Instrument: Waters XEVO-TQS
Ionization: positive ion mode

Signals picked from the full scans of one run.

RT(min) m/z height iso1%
1.82 183.899 9.2e6 -
1.82 158.169 9.0e6 -
1.82 184.731 9.0e6 -
1.82 182.491 8.9e6 -
1.82 182.555 8.9e6 -
1.82 182.683 8.9e6 -
1.82 206.877 8.8e6 -
1.82 204.444 8.8e6 -
1.82 184.603 8.8e6 -
1.82 98.452 8.8e6 -
1.82 143.511 8.8e6 -
1.82 205.148 8.8e6 -
1.82 158.937 8.8e6 -
1.82 158.489 8.7e6 -
1.82 143.576 8.7e6 -
1.82 182.427 8.6e6 -
1.82 207.069 8.4e6 -
1.82 181.211 8.4e6 -
1.82 145.048 8.4e6 -
1.82 144.664 8.4e6 -
1.82 143.383 8.3e6 -
1.82 180.314 8.3e6 -
1.82 159.065 8.3e6 -
1.82 206.621 8.2e6 -
1.82 184.923 8.2e6 -
1.82 184.539 8.2e6 -
1.82 143.447 8.2e6 -
1.82 183.643 8.0e6 -
1.82 98.388 8.0e6 -
1.82 205.212 7.8e6 -
1.82 167.705 7.8e6 -
1.82 167.449 7.8e6 -
1.82 168.089 7.8e6 -
1.82 184.475 7.7e6 -
1.82 184.859 7.7e6 -
1.82 117.845 7.6e6 -
1.82 144.024 7.6e6 -
1.82 184.795 7.6e6 -
1.82 206.941 7.4e6 -
1.82 166.233 7.4e6 -
